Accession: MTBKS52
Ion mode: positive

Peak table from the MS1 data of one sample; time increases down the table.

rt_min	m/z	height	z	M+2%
13.22	417.240	1.0e1	-	-
13.22	114.014	7.1e0	-	-
13.22	429.316	4.1e0	-	-
13.22	108.022	3.0e0	-	-
13.23	158.964	2.9e1	-	-
13.23	101.508	1.1e1	-	-
13.23	338.376	4.1e0	-	-
13.25	186.977	3.9e1	-	-
13.25	101.074	1.4e1	-	-
13.25	128.957	1.3e1	-	-
13.25	102.129	7.1e0	-	-
13.25	152.983	2.0e0	-	-
13.26	113.019	2.7e1	-	-
13.26	178.997	7.1e0	-	-
13.28	163.993	5.1e0	-	-
13.28	271.597	4.1e0	-	-
13.29	100.014	1.6e1	-	-
13.29	101.010	1.0e1	-	-
13.29	622.694	3.0e0	-	-
13.29	125.972	7.1e0	-	-
13.29	100.959	7.1e0	-	-
13.29	126.985	3.0e0	-	-
13.30	137.967	1.1e1	-	-
13.31	142.993	1.4e1	-	-
13.31	117.965	1.3e1	-	-
13.33	223.996	2.0e1	-	-
13.34	115.968	3.2e1	-	-
13.34	153.965	8.1e0	-	-
13.35	290.610	1.5e1	-	-
13.35	101.070	1.0e1	-	-
13.35	137.978	8.1e0	-	-
13.36	539.201	3.9e1	-	-
13.36	491.275	6.1e0	-	-
13.37	113.965	2.2e1	-	-
13.39	125.961	8.5e0	-	-
13.40	144.979	1.1e1	-	-
13.40	542.208	7.1e0	-	-
13.40	100.965	6.1e0	-	-
13.40	236.166	3.0e0	-	-
13.41	112.519	2.7e1	-	-
13.41	125.973	1.3e1	-	-
13.41	101.967	8.1e0	-	-
13.42	112.522	3.3e1	-	-
13.42	110.021	2.1e1	-	-
13.42	102.128	6.1e0	-	-
13.42	146.990	5.1e0	-	-
13.43	110.018	2.4e1	-	-
13.43	158.962	2.3e1	-	-
13.44	138.977	1.0e1	-	-
13.45	337.280	3.1e1	-	-
13.45	154.970	1.6e1	-	-
13.45	543.202	6.1e0	-	-
13.45	511.224	3.0e0	-	-
13.46	539.206	3.9e1	-	-
13.46	165.994	1.7e1	-	-
13.46	101.510	1.1e1	-	-
13.46	156.990	8.8e0	-	-
13.47	145.957	1.9e1	-	-
13.48	302.989	2.3e1	-	-
13.49	141.960	3.0e1	-	-
13.49	101.075	1.6e1	-	-
13.49	110.523	4.1e0	-	-
13.50	141.984	3.7e1	-	-
13.50	100.014	1.8e1	-	-
13.50	541.209	1.6e1	-	-
13.50	715.224	5.1e0	-	-
13.50	195.994	6.1e0	-	-
13.51	101.009	9.0e0	-	-
13.52	158.965	2.3e1	-	-
13.52	101.071	1.1e1	-	-
13.52	102.095	5.1e0	-	-
13.52	147.962	4.1e0	-	-
13.53	223.989	2.0e1	-	-
13.53	284.910	1.8e1	-	-
13.53	591.117	6.1e0	-	-
13.53	282.906	5.1e0	-	-
13.54	125.976	1.2e1	-	-
13.54	100.960	7.7e0	-	-
13.55	182.970	3.7e1	-	-
13.56	243.888	3.2e1	-	-
13.56	578.188	6.2e0	-	-
13.56	614.485	5.1e0	-	-
13.56	185.991	7.1e0	-	-
13.57	128.954	1.0e1	-	-
13.59	186.984	2.6e1	-	-
13.59	746.571	6.1e0	-	-
13.60	578.205	1.6e1	-	-
13.60	269.095	6.1e0	-	-
13.61	115.969	2.6e1	-	-
13.61	505.263	2.9e1	-	-
13.61	290.617	1.3e1	-	-
13.62	540.212	9.1e0	-	-
13.62	102.131	8.1e0	-	-
13.62	286.912	7.2e0	-	-
13.62	178.993	5.6e0	-	-
13.63	447.255	3.8e1	-	-
13.63	186.979	2.9e1	-	-
13.63	223.996	2.5e1	-	-
13.63	165.991	1.6e1	-	-
13.64	128.963	8.1e0	-	-
13.64	795.566	6.1e0	-	-
13.64	111.662	3.0e0	-	-
13.65	113.968	2.1e1	-	-
13.65	284.923	1.6e1	-	-
13.66	110.020	2.2e1	-	-
13.66	302.983	1.2e1	-	-
13.66	125.971	7.1e0	-	-
13.66	270.601	7.1e0	-	-
13.66	167.977	4.1e0	-	-
13.67	302.990	2.2e1	-	-
13.67	421.355	4.9e0	-	-
13.67	116.972	4.1e0	-	-
13.68	182.968	3.3e1	-	-
13.69	156.992	1.8e1	-	-
13.69	101.510	1.0e1	-	-
13.69	113.519	4.1e0	-	-
13.70	146.978	6.1e0	-	-
13.70	130.969	5.1e0	-	-
13.71	505.257	2.8e1	-	-
13.71	101.013	9.7e0	-	-
13.71	114.019	9.2e0	-	-
13.72	539.207	3.1e1	-	-
13.72	145.959	2.2e1	-	-
13.72	125.968	1.1e1	-	-
13.72	144.970	7.1e0	-	-
13.72	483.281	2.1e1	-	-
13.72	145.963	2.0e1	-	-
13.72	153.961	9.1e0	-	-
13.73	171.148	4.1e0	-	-
13.74	101.972	7.1e0	-	-
13.75	165.992	2.0e1	-	-
13.76	142.995	1.8e1	-	-
13.76	438.408	5.1e0	-	-
13.77	112.969	5.7e0	-	-
13.78	290.609	1.1e1	-	-
13.78	473.343	8.1e0	-	-
13.78	182.967	2.7e1	-	-
13.79	113.018	2.9e1	-	-
13.79	541.200	1.7e1	-	-
13.79	429.318	1.0e1	-	-
13.80	223.999	2.3e1	-	-
13.81	158.968	2.5e1	-	-
13.82	245.883	2.1e1	-	-
13.82	702.554	1.3e1	-	-
13.82	389.832	3.0e0	-	-
13.83	385.303	6.1e0	-	-
13.83	790.588	1.0e1	-	-
13.83	752.528	7.1e0	-	-
13.83	927.247	3.0e0	-	-
13.86	658.542	1.1e1	-	-
13.86	337.288	7.1e0	-	-
13.86	394.346	4.9e0	-	-
13.87	125.975	4.9e0	-	-
13.87	291.616	3.4e0	-	-
13.88	256.916	1.5e1	-	-
13.88	142.989	1.2e1	-	-
13.88	100.959	8.1e0	-	-
13.89	117.965	1.1e1	-	-
13.89	429.342	5.1e0	-	-
13.89	619.426	3.0e0	-	-
13.89	158.003	3.0e0	-	-
13.89	138.980	2.0e1	-	-
13.89	113.964	1.3e1	-	-
13.89	101.968	6.1e0	-	-
13.89	285.924	5.1e0	-	-
13.90	452.417	9.1e0	-	-
13.90	703.549	4.1e0	-	-
13.91	113.967	1.9e1	-	-
13.91	313.906	1.1e1	-	-
13.91	751.529	8.2e0	-	-
13.91	144.998	8.1e0	-	-
13.92	115.969	2.5e1	-	-
13.92	241.889	2.3e1	-	-
13.92	102.128	8.1e0	-	-
13.92	102.507	5.1e0	-	-
13.92	549.562	2.0e0	-	-
13.92	368.307	2.0e0	-	-
13.93	100.013	1.4e1	-	-
13.93	156.991	1.1e1	-	-
13.93	540.242	2.0e0	-	-
13.93	139.470	2.0e0	-	-
13.94	110.022	2.1e1	-	-
13.94	295.908	8.1e0	-	-
13.94	114.973	4.1e0	-	-
13.94	137.969	1.5e1	-	-
13.94	378.365	5.1e0	-	-
13.94	163.990	4.1e0	-	-
13.94	158.010	3.0e0	-	-
13.95	243.893	3.8e1	-	-
13.95	101.074	2.2e1	-	-
13.95	185.984	3.0e0	-	-
13.96	186.985	3.2e1	-	-
13.96	165.990	1.8e1	-	-
13.96	647.630	2.0e0	-	-
13.97	628.518	7.1e0	-	-
13.97	752.491	3.0e0	-	-
13.97	661.662	3.0e0	-	-
13.98	158.970	2.0e1	-	-
13.98	101.511	1.0e1	-	-
13.99	391.832	4.9e0	-	-
